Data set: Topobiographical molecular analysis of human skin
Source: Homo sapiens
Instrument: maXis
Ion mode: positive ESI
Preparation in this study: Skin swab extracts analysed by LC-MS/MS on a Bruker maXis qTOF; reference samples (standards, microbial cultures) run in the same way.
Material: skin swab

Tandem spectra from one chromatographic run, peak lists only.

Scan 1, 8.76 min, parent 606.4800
• 115.1132 [32]
• 117.0907 [33]
• 173.1535 [88]
• 175.1312 [22]
• 203.1630 [14]
• 208.1610 [16]
• 231.1241 [14]
• 232.1813 [16]
• 233.1718 [57]
• 234.1808 [14]
• 269.7181 [15]
• 272.7006 [17]
• 291.2173 [22]
• 299.0651 [14]
• 327.7574 [23]
• 329.2572 [16]
• 417.2955 [14]
• 496.8712 [16]
• 501.8719 [16]
• 534.3810 [15]
• 571.3627 [14]
• 571.4293 [14]
• 597.9504 [100]
• 598.4578 [97]
• 598.9542 [47]
• 599.4673 [23]
• 599.7746 [17]
• 602.0018 [14]

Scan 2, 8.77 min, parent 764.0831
• 115.0736 [10]
• 115.1106 [32]
• 117.0913 [39]
• 173.1532 [100]
• 174.1563 [16]
• 175.1329 [20]
• 191.1632 [11]
• 217.1776 [10]
• 231.1954 [71]
• 232.1978 [15]
• 233.1734 [52]
• 261.2047 [8]
• 270.2080 [8]
• 289.2384 [30]
• 291.2155 [18]
• 347.2764 [15]
• 348.2708 [10]
• 349.2541 [12]
• 405.3208 [9]
• 407.3002 [17]
• 465.3431 [11]
• 561.4200 [12]
• 619.4537 [10]
• 639.4689 [11]
• 697.5212 [8]
• 707.0102 [10]
• 716.6125 [8]
• 764.0719 [25]

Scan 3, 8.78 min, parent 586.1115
• 115.1121 [57]
• 117.0901 [23]
• 173.1530 [35]
• 177.0892 [17]
• 214.1553 [25]
• 231.1952 [17]
• 233.1737 [16]
• 243.1767 [21]
• 269.7209 [19]
• 272.1963 [25]
• 298.7400 [16]
• 301.2193 [19]
• 323.2415 [19]
• 388.2797 [16]
• 578.7729 [41]
• 579.1062 [49]
• 579.4421 [21]
• 580.4235 [81]
• 580.7589 [76]
• 581.0934 [64]
• 581.4281 [19]
• 582.0726 [33]
• 582.4028 [60]
• 582.9062 [100]
• 583.4055 [60]
• 583.9075 [19]
• 584.4474 [38]

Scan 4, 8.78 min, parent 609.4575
• 115.1125 [25]
• 173.1520 [19]
• 175.1297 [5]
• 212.1790 [6]
• 214.1561 [6]
• 231.1941 [11]
• 233.1732 [5]
• 243.1731 [8]
• 269.7175 [6]
• 272.1997 [5]
• 299.2451 [7]
• 327.7620 [5]
• 328.2579 [6]
• 330.2352 [6]
• 356.7765 [6]
• 357.2899 [4]
• 405.3222 [5]
• 483.3505 [6]
• 597.9537 [33]
• 598.4504 [27]
• 598.9521 [19]
• 599.9826 [6]
• 600.4342 [12]
• 600.9328 [11]
• 601.9387 [5]
• 606.4694 [82]
• 606.9665 [100]
• 607.4694 [51]

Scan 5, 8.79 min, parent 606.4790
• 101.0961 [6]
• 115.1116 [28]
• 117.0907 [20]
• 173.1540 [37]
• 174.1585 [6]
• 231.1967 [21]
• 233.1760 [27]
• 241.1958 [6]
• 243.1738 [8]
• 269.7184 [28]
• 270.2240 [7]
• 272.2012 [7]
• 298.7410 [13]
• 299.2410 [14]
• 301.2109 [6]
• 327.7609 [6]
• 330.2374 [9]
• 347.2789 [6]
• 371.2433 [7]
• 414.8291 [5]
• 568.9316 [7]
• 597.9544 [100]
• 598.4559 [84]
• 598.9554 [32]
• 599.4603 [16]
• 600.4300 [16]
• 600.9344 [22]
• 601.4366 [7]

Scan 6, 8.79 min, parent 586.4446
• 115.1116 [19]
• 117.0907 [42]
• 173.1522 [60]
• 231.1958 [36]
• 233.1722 [38]
• 243.1731 [21]
• 269.7159 [43]
• 272.1971 [30]
• 298.7386 [32]
• 301.2148 [25]
• 327.7570 [29]
• 328.2615 [26]
• 578.7751 [55]
• 579.1071 [73]
• 579.4430 [42]
• 580.4268 [100]
• 580.7615 [86]
• 581.0933 [46]
• 581.4268 [21]
• 582.0772 [25]
• 582.4089 [26]
• 582.7462 [24]
• 582.9044 [19]
• 583.0794 [17]
• 583.4086 [20]
• 583.9080 [21]
• 584.4515 [69]
• 584.7836 [44]

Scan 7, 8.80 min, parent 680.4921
• 105.0382 [9]
• 231.1928 [8]
• 251.0479 [13]
• 255.2360 [8]
• 298.7353 [9]
• 325.0885 [8]
• 327.0773 [30]
• 328.0865 [15]
• 337.0958 [13]
• 339.3215 [8]
• 362.8468 [10]
• 383.1391 [47]
• 384.1414 [8]
• 439.2036 [34]
• 440.0238 [8]
• 440.2108 [17]
• 441.2106 [9]
• 495.2661 [35]
• 496.2679 [16]
• 503.3048 [8]
• 531.9069 [8]
• 607.3916 [12]
• 612.4126 [10]
• 657.4988 [8]
• 663.4526 [99]
• 664.4560 [100]
• 665.4547 [22]
• 678.5614 [10]

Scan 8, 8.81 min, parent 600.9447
• 115.1121 [41]
• 117.0909 [40]
• 173.1533 [96]
• 174.1557 [15]
• 175.1318 [16]
• 214.1564 [14]
• 231.1954 [53]
• 233.1726 [43]
• 241.2000 [15]
• 243.1740 [27]
• 251.1844 [14]
• 269.7160 [32]
• 270.2231 [17]
• 272.1931 [22]
• 272.7007 [14]
• 289.2402 [31]
• 298.7399 [41]
• 299.2368 [23]
• 301.2148 [37]
• 327.7587 [21]
• 357.2777 [15]
• 385.8084 [14]
• 405.3185 [18]
• 445.3163 [14]
• 597.9550 [57]
• 598.4555 [100]
• 598.9597 [93]
• 600.9359 [58]

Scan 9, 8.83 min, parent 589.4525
• 115.0720 [12]
• 115.1109 [53]
• 117.0907 [36]
• 173.1538 [77]
• 174.1581 [15]
• 175.1323 [31]
• 185.1319 [13]
• 214.1546 [27]
• 231.1957 [33]
• 233.1752 [35]
• 289.2395 [22]
• 291.2135 [19]
• 301.2159 [16]
• 349.2571 [15]
• 407.2988 [12]
• 465.3362 [14]
• 580.4254 [39]
• 580.7548 [31]
• 581.0945 [39]
• 581.4263 [24]
• 582.4089 [14]
• 582.7447 [17]
• 583.0790 [16]
• 586.0990 [72]
• 586.4347 [89]
• 586.7699 [70]
• 587.0980 [24]
• 587.7509 [100]

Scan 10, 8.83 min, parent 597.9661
• 115.0748 [7]
• 115.1114 [30]
• 117.0907 [28]
• 173.1535 [100]
• 174.1568 [8]
• 175.1329 [15]
• 214.1533 [14]
• 231.1947 [39]
• 232.1987 [7]
• 233.1738 [29]
• 241.2002 [10]
• 243.1748 [15]
• 251.1852 [7]
• 269.7188 [37]
• 270.2202 [28]
• 272.1969 [18]
• 289.2372 [15]
• 291.2154 [9]
• 298.7389 [38]
• 299.2407 [8]
• 301.2187 [9]
• 327.7599 [25]
• 328.2596 [11]
• 330.2362 [8]
• 347.2782 [8]
• 356.7796 [10]
• 385.8028 [8]
• 405.3210 [9]

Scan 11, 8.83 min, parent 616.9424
• 115.1089 [10]
• 117.0892 [7]
• 160.9820 [4]
• 173.1525 [12]
• 231.2001 [6]
• 317.8134 [4]
• 356.7865 [4]
• 365.1501 [5]
• 368.2484 [5]
• 443.2829 [4]
• 608.4206 [23]
• 608.9246 [14]
• 609.4161 [9]
• 611.9678 [21]
• 612.4738 [7]
• 612.9235 [7]
• 613.4340 [21]
• 613.9286 [8]
• 613.9385 [6]
• 616.9351 [100]

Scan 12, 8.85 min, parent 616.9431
• 115.1111 [8]
• 117.0909 [5]
• 173.1522 [7]
• 175.1312 [3]
• 231.1945 [4]
• 233.1759 [2]
• 280.1789 [3]
• 281.1815 [3]
• 309.2042 [3]
• 561.3278 [3]
• 608.4157 [11]
• 608.9197 [14]
• 609.4269 [7]
• 611.9661 [7]
• 612.4750 [6]
• 612.9290 [7]
• 613.4353 [12]
• 613.9321 [3]
• 613.9680 [4]
• 616.9340 [100]

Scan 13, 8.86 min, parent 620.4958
• 115.1117 [31]
• 116.1119 [11]
• 117.0911 [16]
• 157.1190 [11]
• 159.1391 [11]
• 173.1511 [40]
• 175.1331 [15]
• 231.1946 [17]
• 233.1730 [17]
• 247.0429 [12]
• 270.2243 [12]
• 280.1843 [19]
• 280.6888 [10]
• 289.2323 [10]
• 338.2212 [12]
• 600.4348 [10]
• 608.9178 [17]
• 611.9720 [23]
• 612.4683 [32]
• 612.9683 [15]
• 616.9334 [71]
• 617.4377 [100]
• 617.8034 [10]
• 617.9315 [64]
• 618.4330 [49]
• 618.9111 [10]

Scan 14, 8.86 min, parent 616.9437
• 173.1540 [85]
• 231.1951 [21]
• 233.1765 [17]
• 251.1578 [26]
• 280.1796 [26]
• 309.7031 [13]
• 338.2220 [27]
• 341.7723 [18]
• 597.9500 [17]
• 608.4194 [60]
• 608.9232 [50]
• 609.4235 [32]
• 611.9704 [48]
• 612.4757 [21]
• 612.9320 [31]
• 612.9655 [21]
• 613.4294 [100]
• 613.9443 [15]
• 614.4344 [15]
• 614.4780 [23]

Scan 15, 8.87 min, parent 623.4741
• 115.1123 [7]
• 159.1332 [4]
• 173.1531 [9]
• 175.1323 [5]
• 231.1937 [4]
• 233.1725 [6]
• 359.7744 [4]
• 398.9933 [4]
• 427.3066 [5]
• 447.8361 [3]
• 597.9553 [12]
• 598.4576 [10]
• 611.9700 [9]
• 612.4742 [11]
• 612.9761 [8]
• 613.4715 [4]
• 617.4625 [4]
• 617.7960 [5]
• 618.0837 [3]
• 619.4525 [4]
• 619.7836 [4]
• 619.9094 [26]
• 620.4107 [22]
• 620.4814 [98]
• 620.9142 [15]
• 620.9838 [100]
• 621.4274 [5]
• 621.4843 [66]

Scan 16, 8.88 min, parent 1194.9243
• 115.1124 [100]
• 117.0925 [33]
• 118.0944 [37]
• 140.9640 [32]
• 159.1357 [37]
• 173.1522 [87]
• 231.2005 [49]
• 347.2790 [29]
• 405.3366 [41]
• 521.4039 [30]
• 611.4093 [30]
• 611.9213 [33]
• 613.9042 [30]
• 785.5530 [68]
• 786.5402 [33]
• 879.2553 [30]
• 974.5021 [30]
• 1155.5632 [30]
• 1177.8684 [51]
• 1178.8907 [38]
• 1191.1940 [44]
• 1191.7118 [21]

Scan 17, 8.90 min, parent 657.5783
• 95.0861 [2]
• 97.0987 [2]
• 109.0997 [3]
• 117.0904 [1]
• 121.0991 [1]
• 135.1130 [1]
• 173.1535 [2]
• 175.1346 [1]
• 233.1770 [2]
• 265.2515 [3]
• 283.2642 [1]
• 339.2882 [100]
• 340.2902 [26]
• 341.2947 [4]
• 357.3013 [12]
• 358.3028 [3]
• 603.5343 [27]
• 604.5355 [15]
• 605.5390 [4]
• 611.4295 [3]
• 611.9283 [5]
• 612.4254 [2]
• 621.5411 [9]
• 622.5474 [7]
• 623.5436 [1]
• 632.8759 [2]
• 639.5480 [6]
• 640.5629 [2]

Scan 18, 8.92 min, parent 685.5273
• 99.0796 [19]
• 157.1233 [52]
• 175.1258 [19]
• 231.1967 [17]
• 233.1719 [24]
• 241.1073 [19]
• 253.1391 [18]
• 261.1122 [17]
• 293.1160 [19]
• 293.2011 [21]
• 353.1866 [19]
• 385.8120 [18]
• 611.4241 [100]
• 611.9255 [42]
• 612.4297 [45]
• 612.9390 [19]
• 613.4362 [19]
• 617.4263 [20]
• 628.3974 [28]
• 664.4677 [19]
• 677.0049 [37]
• 677.5012 [31]
• 681.3815 [20]
• 682.0511 [18]
• 682.4614 [31]
• 682.9743 [49]
• 683.5023 [36]
• 683.9792 [33]

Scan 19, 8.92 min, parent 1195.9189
• 117.0876 [8]
• 173.1538 [23]
• 174.1604 [8]
• 175.1320 [12]
• 297.0811 [8]
• 402.1447 [9]
• 611.4042 [9]
• 786.0698 [7]
• 789.7433 [10]
• 1179.8917 [8]
• 1193.8507 [8]
• 1195.9034 [100]

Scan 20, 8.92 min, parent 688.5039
• 115.0741 [15]
• 117.0962 [9]
• 143.1131 [11]
• 157.1206 [31]
• 158.1310 [9]
• 233.1759 [12]
• 235.1585 [9]
• 322.7249 [10]
• 351.2463 [11]
• 371.2415 [11]
• 378.2881 [9]
• 455.2673 [10]
• 517.3893 [9]
• 543.3808 [9]
• 545.3522 [9]
• 611.4215 [32]
• 611.9227 [19]
• 612.4307 [13]
• 664.3886 [10]
• 676.9905 [17]
• 679.4740 [10]
• 679.9783 [9]
• 685.5124 [100]
• 686.0179 [70]
• 686.1175 [11]
• 686.4479 [11]
• 686.5175 [48]
• 688.4970 [75]

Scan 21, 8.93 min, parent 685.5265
• 115.0733 [55]
• 115.1125 [45]
• 117.0876 [55]
• 118.0923 [48]
• 121.0992 [50]
• 157.1221 [100]
• 175.1285 [84]
• 205.0463 [48]
• 206.8809 [48]
• 213.1444 [57]
• 277.2106 [45]
• 285.1649 [57]
• 313.1978 [45]
• 367.2570 [70]
• 385.2617 [45]
• 527.3544 [52]
• 609.3807 [48]
• 611.4039 [61]
• 612.4348 [75]
• 613.9437 [48]
• 628.9011 [48]
• 647.8889 [48]
• 660.9087 [61]
• 671.3920 [48]
• 677.0042 [45]
• 679.4681 [48]
• 681.9943 [50]
• 682.9873 [73]

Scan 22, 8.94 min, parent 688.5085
• 115.0814 [10]
• 117.0855 [8]
• 129.9815 [10]
• 157.1199 [14]
• 161.0148 [9]
• 197.1161 [8]
• 214.9595 [8]
• 215.1653 [11]
• 233.1689 [8]
• 256.1341 [11]
• 284.8058 [9]
• 371.2270 [9]
• 467.3346 [9]
• 487.3407 [9]
• 560.1179 [8]
• 611.4207 [16]
• 611.9180 [19]
• 612.9211 [14]
• 644.9217 [14]
• 647.8889 [9]
• 676.9979 [19]
• 678.5120 [13]
• 680.5020 [10]
• 680.9874 [9]
• 684.5491 [8]
• 685.5126 [92]
• 686.0139 [100]
• 686.5173 [36]

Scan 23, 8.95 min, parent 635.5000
• 115.1089 [20]
• 117.0918 [84]
• 156.0981 [19]
• 157.1195 [14]
• 173.1541 [65]
• 199.1330 [21]
• 231.1971 [19]
• 233.1750 [33]
• 243.1795 [15]
• 270.2194 [26]
• 272.2004 [14]
• 298.7421 [34]
• 299.7257 [14]
• 313.2400 [15]
• 331.2146 [15]
• 387.2388 [15]
• 415.8552 [18]
• 598.4494 [27]
• 626.5549 [15]
• 626.9811 [100]
• 627.4758 [77]
• 627.9761 [35]
• 628.4886 [25]
• 629.4662 [18]
• 632.4486 [20]
• 632.5751 [15]
• 632.9811 [16]
• 633.5021 [20]

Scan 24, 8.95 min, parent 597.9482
• 115.1114 [19]
• 117.0906 [10]
• 173.1525 [45]
• 174.1580 [10]
• 175.1342 [11]
• 185.1352 [5]
• 214.1527 [14]
• 231.1945 [23]
• 232.1982 [5]
• 233.1762 [17]
• 243.1763 [10]
• 250.2020 [4]
• 269.7185 [25]
• 270.2188 [8]
• 272.1979 [12]
• 289.2352 [8]
• 298.7383 [20]
• 299.2406 [7]
• 299.7430 [4]
• 301.2167 [6]
• 327.7591 [17]
• 330.2360 [4]
• 347.2805 [4]
• 356.7818 [7]
• 367.2654 [5]
• 385.8025 [5]
• 427.3033 [4]
• 597.9551 [100]

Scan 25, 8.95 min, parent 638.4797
• 115.1108 [10]
• 117.0912 [10]
• 118.0858 [8]
• 133.0870 [9]
• 173.1547 [17]
• 195.1476 [8]
• 217.1864 [8]
• 231.1887 [17]
• 233.1703 [11]
• 257.2299 [8]
• 270.2202 [9]
• 298.7424 [9]
• 327.7655 [9]
• 330.7444 [10]
• 365.1531 [8]
• 371.2379 [12]
• 472.8651 [9]
• 543.3856 [8]
• 600.4276 [15]
• 612.9244 [12]
• 627.4727 [18]
• 627.9778 [21]
• 628.4759 [19]
• 629.4518 [12]
• 630.4576 [9]
• 635.4864 [100]
• 635.9910 [87]
• 636.4929 [89]

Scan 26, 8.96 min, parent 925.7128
• 113.1309 [1]
• 115.1108 [3]
• 116.1172 [1]
• 117.0922 [3]
• 166.1229 [1]
• 173.1544 [5]
• 174.1575 [2]
• 175.1317 [1]
• 185.1373 [1]
• 231.1950 [5]
• 233.1741 [2]
• 487.8982 [1]
• 611.4388 [1]
• 786.0547 [1]
• 789.9927 [3]
• 916.3307 [1]
• 922.0107 [100]
• 923.0165 [37]
• 924.0223 [4]

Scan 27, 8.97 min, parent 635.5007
• 115.1117 [37]
• 117.0897 [34]
• 173.1529 [54]
• 174.1570 [18]
• 175.1321 [24]
• 199.1338 [13]
• 231.1962 [19]
• 233.1755 [32]
• 241.2000 [16]
• 269.7229 [23]
• 289.2330 [21]
• 291.2152 [11]
• 298.2132 [12]
• 298.7387 [22]
• 327.7652 [24]
• 328.2617 [12]
• 355.2821 [12]
• 369.2562 [13]
• 386.3064 [13]
• 429.2658 [15]
• 626.9722 [100]
• 627.4725 [83]
• 627.9805 [35]
• 628.4798 [14]
• 629.4553 [41]
• 629.9580 [16]
• 630.4629 [12]
• 633.3839 [11]

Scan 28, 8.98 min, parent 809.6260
• 97.0635 [27]
• 115.1095 [57]
• 117.0903 [100]
• 118.0944 [28]
• 167.0595 [27]
• 173.1532 [32]
• 214.9711 [28]
• 289.2294 [27]
• 423.3340 [28]
• 429.2823 [28]
• 459.3405 [28]
• 482.4679 [31]
• 486.3492 [33]
• 561.3938 [49]
• 586.4886 [28]
• 596.4831 [28]
• 659.4712 [28]
• 673.4852 [28]
• 674.7706 [32]
• 676.0261 [27]
• 680.4583 [44]
• 754.1392 [31]
• 764.5155 [31]
• 801.0981 [40]
• 801.5765 [28]
• 802.1282 [31]
• 803.7789 [27]
• 807.4542 [33]

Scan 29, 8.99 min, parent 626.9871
• 115.1102 [69]
• 117.0924 [21]
• 173.1527 [77]
• 174.1575 [23]
• 175.1347 [36]
• 214.1573 [38]
• 231.1954 [78]
• 233.1727 [29]
• 241.1976 [25]
• 243.1727 [32]
• 269.7187 [43]
• 270.2278 [22]
• 272.1955 [24]
• 289.2386 [29]
• 291.2107 [20]
• 298.7367 [33]
• 327.7622 [20]
• 347.2753 [20]
• 356.7788 [22]
• 385.7965 [39]
• 617.4834 [19]
• 619.1207 [27]
• 619.4557 [26]
• 623.8053 [22]
• 623.9537 [22]
• 624.7950 [43]
• 625.1320 [100]
• 625.4666 [44]

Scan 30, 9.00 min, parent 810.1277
• 115.1110 [9]
• 117.0925 [8]
• 137.1078 [4]
• 173.1513 [12]
• 175.1284 [5]
• 214.1558 [4]
• 222.9078 [4]
• 231.1878 [5]
• 233.1760 [5]
• 263.2402 [4]
• 269.8879 [4]
• 289.2330 [4]
• 388.2843 [5]
• 402.2726 [4]
• 427.2891 [4]
• 485.3284 [4]
• 505.3384 [4]
• 546.8208 [4]
• 597.8923 [4]
• 734.9357 [4]
• 738.5260 [5]
• 766.9916 [4]
• 774.7638 [4]
• 801.1097 [6]
• 803.6484 [4]
• 807.6545 [4]
• 808.1479 [4]
• 810.1158 [100]

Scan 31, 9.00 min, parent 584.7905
• 115.1108 [14]
• 173.1536 [37]
• 174.1578 [15]
• 231.1941 [23]
• 233.1725 [26]
• 269.7202 [21]
• 270.2177 [15]
• 289.2356 [15]
• 298.7382 [16]
• 301.2155 [20]
• 327.7643 [14]
• 330.2360 [14]
• 343.9077 [14]
• 356.7788 [18]
• 359.2569 [18]
• 429.2792 [16]
• 578.7730 [36]
• 579.1066 [69]
• 579.4428 [35]
• 579.7767 [22]
• 580.4222 [100]
• 580.7556 [55]
• 581.0927 [32]
• 581.4286 [25]
• 582.0787 [40]
• 582.4026 [30]
• 582.7412 [17]

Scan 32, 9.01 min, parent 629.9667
• 115.1115 [46]
• 117.0909 [32]
• 173.1530 [73]
• 174.1551 [26]
• 214.1557 [16]
• 231.1948 [36]
• 232.1977 [20]
• 233.1757 [27]
• 243.1740 [22]
• 269.7195 [30]
• 272.1979 [27]
• 272.6964 [20]
• 289.2408 [17]
• 291.2213 [20]
• 298.7381 [21]
• 299.7419 [16]
• 327.7615 [24]
• 328.2627 [20]
• 330.2408 [14]
• 347.2780 [14]
• 356.7825 [15]
• 359.2617 [15]
• 386.3004 [14]
• 405.3211 [15]
• 626.4465 [15]
• 626.9750 [89]
• 627.4777 [100]
• 627.9778 [60]

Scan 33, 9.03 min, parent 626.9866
• 115.1112 [44]
• 117.0908 [35]
• 173.1533 [100]
• 174.1564 [12]
• 175.1317 [13]
• 214.1545 [9]
• 231.1950 [58]
• 232.1945 [10]
• 233.1737 [35]
• 241.1983 [10]
• 243.1767 [14]
• 269.7189 [48]
• 270.2204 [24]
• 272.1990 [21]
• 289.2379 [16]
• 291.2161 [13]
• 298.7401 [30]
• 299.2393 [19]
• 301.2177 [10]
• 327.7609 [31]
• 328.2626 [16]
• 330.2396 [17]
• 347.2780 [12]
• 385.8008 [10]
• 405.3181 [14]
• 624.7964 [17]
• 625.1317 [16]
• 625.4634 [15]

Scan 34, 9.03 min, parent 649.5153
• 115.1119 [8]
• 117.0887 [5]
• 173.1535 [12]
• 225.0202 [4]
• 231.1998 [5]
• 299.2509 [4]
• 337.1040 [5]
• 341.7851 [4]
• 358.2789 [4]
• 405.3083 [4]
• 628.7615 [4]
• 637.4498 [4]
• 637.9227 [5]
• 637.9569 [10]
• 640.9946 [10]
• 645.4838 [4]
• 645.9515 [23]
• 646.1183 [4]
• 646.4531 [42]
• 646.7241 [4]
• 646.8134 [4]
• 646.9541 [31]
• 647.4550 [22]
• 647.9088 [6]
• 649.5065 [100]

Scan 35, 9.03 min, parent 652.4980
• 115.1119 [8]
• 116.1130 [5]
• 117.0896 [6]
• 173.1565 [7]
• 269.7245 [4]
• 292.2182 [4]
• 327.7564 [4]
• 328.2702 [4]
• 337.1079 [7]
• 369.2639 [4]
• 390.9527 [4]
• 405.3188 [4]
• 463.3632 [4]
• 627.4738 [10]
• 629.4547 [6]
• 640.9905 [11]
• 641.4981 [7]
• 641.9982 [5]
• 642.5056 [5]
• 648.9301 [15]
• 649.1344 [5]
• 649.4426 [11]
• 649.5047 [78]
• 649.9298 [8]
• 650.0072 [100]
• 650.2487 [4]
• 650.4323 [4]
• 650.5067 [57]

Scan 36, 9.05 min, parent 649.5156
• 115.1113 [14]
• 117.0906 [8]
• 173.1524 [19]
• 175.1323 [9]
• 231.1927 [22]
• 251.1628 [11]
• 269.7145 [10]
• 280.1809 [16]
• 337.1004 [8]
• 338.1065 [7]
• 338.2264 [11]
• 627.4772 [11]
• 637.4510 [20]
• 637.9544 [13]
• 638.4339 [12]
• 638.9377 [13]
• 640.9910 [20]
• 641.4965 [11]
• 642.4885 [10]
• 643.4982 [7]
• 645.9536 [95]
• 646.4567 [100]
• 646.9554 [67]
• 647.4576 [25]
• 647.9581 [28]

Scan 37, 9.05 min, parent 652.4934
• 115.1104 [4]
• 173.1557 [4]
• 175.1268 [3]
• 231.1985 [3]
• 233.1729 [2]
• 289.2346 [3]
• 297.2284 [3]
• 312.7511 [2]
• 313.2503 [3]
• 347.2777 [3]
• 399.2472 [2]
• 481.8782 [2]
• 626.9683 [6]
• 640.9891 [6]
• 641.4969 [5]
• 641.9940 [5]
• 648.4262 [5]
• 648.9305 [20]
• 649.1763 [2]
• 649.4319 [11]
• 649.5030 [99]
• 649.7064 [3]
• 649.9315 [6]
• 650.0065 [100]
• 650.4243 [3]
• 650.5088 [38]
• 650.5853 [3]
• 652.4838 [42]

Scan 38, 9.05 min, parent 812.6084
• 115.0740 [3]
• 115.1114 [9]
• 117.0881 [11]
• 173.1525 [19]
• 174.1577 [5]
• 175.1334 [5]
• 185.1330 [6]
• 231.1950 [9]
• 233.1712 [6]
• 289.2337 [3]
• 291.2205 [4]
• 298.7385 [3]
• 348.2679 [3]
• 385.8196 [3]
• 429.2758 [3]
• 540.5665 [3]
• 640.4436 [7]
• 640.9432 [4]
• 641.4442 [6]
• 720.0062 [3]
• 808.8254 [3]
• 809.5126 [3]
• 809.6135 [100]
• 809.8389 [3]
• 810.1163 [99]
• 810.6136 [58]
• 810.8280 [3]
• 810.8979 [5]

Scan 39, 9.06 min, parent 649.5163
• 115.0719 [6]
• 115.1125 [12]
• 117.0892 [8]
• 173.1519 [44]
• 175.1322 [8]
• 191.0220 [8]
• 231.1934 [17]
• 233.1756 [10]
• 234.1788 [7]
• 251.1576 [7]
• 289.2403 [8]
• 337.0972 [6]
• 347.2799 [6]
• 626.9767 [8]
• 627.4789 [8]
• 637.4382 [14]
• 637.9300 [6]
• 638.4495 [7]
• 638.9330 [9]
• 640.9960 [20]
• 641.4899 [17]
• 643.4562 [8]
• 645.4400 [6]
• 645.9545 [100]
• 646.4562 [100]
• 646.9550 [92]
• 647.4546 [45]
• 647.9606 [21]

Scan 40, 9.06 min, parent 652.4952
• 115.1121 [2]
• 117.0917 [4]
• 173.1527 [7]
• 231.1957 [2]
• 272.1886 [2]
• 283.7463 [2]
• 289.2398 [2]
• 330.2345 [2]
• 405.3153 [2]
• 626.9713 [3]
• 629.4509 [3]
• 640.9896 [8]
• 641.4925 [5]
• 641.9987 [4]
• 642.4928 [2]
• 648.4332 [2]
• 648.7794 [2]
• 648.9301 [16]
• 649.4271 [19]
• 649.5035 [100]
• 649.7206 [2]
• 649.9349 [5]
• 650.0051 [76]
• 650.0809 [2]
• 650.3781 [2]
• 650.4365 [5]
• 650.5085 [42]
• 650.9412 [2]

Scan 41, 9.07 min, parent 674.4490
• 162.0785 [9]
• 175.1389 [9]
• 192.9485 [9]
• 249.1942 [9]
• 272.2017 [11]
• 281.2535 [10]
• 301.1798 [8]
• 336.7662 [9]
• 384.8674 [9]
• 518.7331 [9]
• 626.9925 [13]
• 632.8606 [9]
• 639.4145 [9]
• 640.3248 [18]
• 640.4460 [100]
• 640.5663 [9]
• 640.6418 [9]
• 640.9464 [83]
• 641.4496 [32]
• 641.9435 [21]
• 653.9346 [17]
• 655.4398 [9]
• 655.9520 [13]
• 663.0143 [9]
• 670.9254 [13]
• 671.4326 [9]
• 672.0057 [20]
• 674.4471 [23]

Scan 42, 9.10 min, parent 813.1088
• 101.0971 [2]
• 115.1111 [9]
• 117.0896 [12]
• 159.1365 [2]
• 173.1526 [15]
• 174.1541 [5]
• 175.1325 [5]
• 176.1363 [3]
• 231.1950 [10]
• 233.1744 [4]
• 289.2403 [3]
• 298.7367 [2]
• 347.2815 [2]
• 369.2591 [2]
• 371.2375 [2]
• 387.2729 [2]
• 429.2808 [3]
• 639.4371 [2]
• 640.4396 [7]
• 641.4381 [5]
• 801.5991 [5]
• 802.1079 [3]
• 803.5694 [2]
• 805.1329 [2]
• 809.6135 [80]
• 810.1167 [100]
• 810.6165 [70]
• 811.1164 [27]

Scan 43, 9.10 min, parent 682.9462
• 97.0987 [8]
• 121.0991 [7]
• 150.0521 [9]
• 174.1169 [7]
• 191.0257 [7]
• 295.1003 [7]
• 299.2370 [10]
• 365.2174 [7]
• 366.1413 [9]
• 385.1678 [9]
• 624.4114 [8]
• 627.9836 [11]
• 632.4206 [8]
• 640.4434 [100]
• 640.9465 [79]
• 641.4435 [20]
• 641.8904 [10]
• 641.9496 [7]
• 651.4712 [9]
• 651.9280 [8]
• 657.4133 [14]
• 657.9189 [12]
• 658.4045 [13]
• 658.9099 [12]
• 660.3992 [8]
• 663.4355 [8]
• 680.0274 [8]
• 681.0230 [8]

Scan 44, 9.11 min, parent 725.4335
• 129.0921 [8]
• 146.1159 [9]
• 157.1231 [7]
• 176.9802 [7]
• 255.2311 [16]
• 293.2112 [8]
• 337.2443 [7]
• 400.9493 [7]
• 409.2645 [7]
• 434.8093 [10]
• 438.2903 [11]
• 505.3329 [11]
• 640.4475 [85]
• 640.9430 [100]
• 641.4474 [46]
• 641.9398 [14]
• 657.3964 [8]
• 715.8458 [8]
• 722.1835 [10]
• 722.5292 [17]
• 722.6191 [24]
• 722.8638 [8]
• 723.1813 [8]
• 723.5256 [12]
• 723.5469 [8]
• 723.6069 [20]
• 723.8285 [14]
• 725.4332 [21]

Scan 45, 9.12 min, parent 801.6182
• 115.1118 [32]
• 117.0906 [42]
• 159.1356 [22]
• 173.1517 [100]
• 174.1550 [18]
• 175.1318 [25]
• 231.1962 [67]
• 232.1976 [58]
• 233.1717 [21]
• 235.1888 [18]
• 269.7135 [49]
• 289.2361 [40]
• 290.2398 [27]
• 291.2129 [28]
• 292.2201 [18]
• 298.7348 [32]
• 308.2420 [34]
• 327.7635 [25]
• 356.7784 [34]
• 359.2603 [19]
• 501.3481 [18]
• 501.8868 [23]
• 502.8717 [18]
• 560.9033 [20]
• 628.4916 [22]
• 640.4366 [65]
• 640.9439 [50]
• 764.5531 [33]

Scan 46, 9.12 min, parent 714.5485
• 115.1145 [34]
• 117.0896 [42]
• 157.1244 [41]
• 310.3189 [27]
• 347.2408 [22]
• 364.2528 [23]
• 368.2632 [29]
• 444.8534 [25]
• 445.3568 [23]
• 447.2762 [22]
• 638.4594 [28]
• 638.9669 [23]
• 640.4425 [100]
• 640.9467 [72]
• 641.4413 [64]
• 641.9447 [40]
• 648.9665 [25]
• 674.9299 [25]
• 706.0281 [39]
• 706.4876 [29]
• 710.4088 [25]
• 710.5333 [26]
• 711.9885 [39]
• 712.4193 [41]
• 712.5110 [22]
• 712.6073 [28]
• 712.6915 [25]
• 712.8307 [23]

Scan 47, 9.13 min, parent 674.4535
• 141.1197 [9]
• 241.2491 [7]
• 260.0657 [7]
• 260.2388 [7]
• 298.2884 [8]
• 339.2699 [7]
• 356.8086 [7]
• 413.3529 [7]
• 494.8167 [7]
• 590.8776 [7]
• 596.8855 [7]
• 607.7223 [7]
• 610.9221 [7]
• 628.4766 [9]
• 640.4418 [100]
• 640.8881 [7]
• 640.9429 [56]
• 641.4477 [53]
• 641.9424 [11]
• 642.4213 [9]
• 642.9584 [12]
• 655.4482 [13]
• 656.4229 [7]
• 665.7673 [7]
• 671.5171 [16]
• 672.4935 [17]
• 672.8603 [11]
• 674.4434 [21]

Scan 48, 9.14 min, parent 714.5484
• 99.0815 [20]
• 123.9401 [21]
• 137.1286 [22]
• 157.1229 [39]
• 173.1502 [24]
• 175.1284 [38]
• 250.1681 [23]
• 269.7276 [21]
• 497.6869 [25]
• 503.8711 [20]
• 605.4066 [21]
• 636.4518 [24]
• 640.4499 [100]
• 640.9392 [70]
• 641.4501 [37]
• 641.9412 [31]
• 676.9099 [21]
• 706.0060 [22]
• 706.8579 [21]
• 707.0429 [21]
• 710.0065 [21]
• 711.2068 [27]
• 711.4005 [21]
• 711.4833 [21]
• 711.5353 [36]
• 711.9954 [52]
• 712.5027 [42]
• 712.5854 [24]

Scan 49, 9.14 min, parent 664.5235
• 108.0837 [45]
• 173.1517 [66]
• 175.1389 [41]
• 185.1310 [43]
• 231.1969 [45]
• 233.1738 [52]
• 271.2284 [47]
• 309.2203 [41]
• 313.2187 [40]
• 370.2729 [38]
• 457.1951 [48]
• 467.8115 [38]
• 563.3878 [41]
• 619.4210 [40]
• 620.3839 [40]
• 627.4781 [62]
• 656.5041 [40]
• 656.5658 [38]
• 656.8309 [45]
• 656.9959 [50]
• 658.4741 [100]
• 658.7939 [43]
• 661.1383 [38]
• 661.8388 [40]
• 662.1738 [47]
• 662.4299 [48]
• 662.4980 [62]
• 662.8235 [38]

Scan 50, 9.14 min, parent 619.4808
• 115.1115 [55]
• 117.0898 [35]
• 119.1011 [8]
• 159.1376 [10]
• 173.1536 [100]
• 174.1571 [21]
• 175.1307 [69]
• 176.1309 [12]
• 231.1948 [70]
• 233.1742 [53]
• 234.1768 [9]
• 251.1840 [14]
• 269.7243 [15]
• 289.2358 [20]
• 291.2169 [39]
• 347.2748 [10]
• 349.2556 [38]
• 350.2558 [13]
• 367.2772 [11]
• 378.3002 [9]
• 407.2956 [19]
• 465.3321 [9]
• 523.3834 [17]
• 581.4191 [9]
• 612.4565 [12]
• 617.4173 [11]
• 617.4662 [17]
• 617.8005 [12]

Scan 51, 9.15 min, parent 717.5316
• 101.0944 [20]
• 115.0758 [23]
• 118.0965 [15]
• 157.1216 [35]
• 175.1331 [28]
• 190.9130 [12]
• 235.1584 [14]
• 272.1919 [12]
• 337.1750 [12]
• 348.9213 [14]
• 364.2416 [13]
• 393.2949 [14]
• 444.8411 [14]
• 480.6788 [12]
• 597.6146 [16]
• 621.4326 [16]
• 637.9612 [19]
• 640.4446 [66]
• 640.9531 [26]
• 641.4479 [38]
• 649.4886 [12]
• 709.5404 [14]
• 714.5363 [62]
• 714.8223 [16]
• 714.9781 [21]
• 715.0370 [70]
• 715.3213 [13]
• 715.5325 [100]
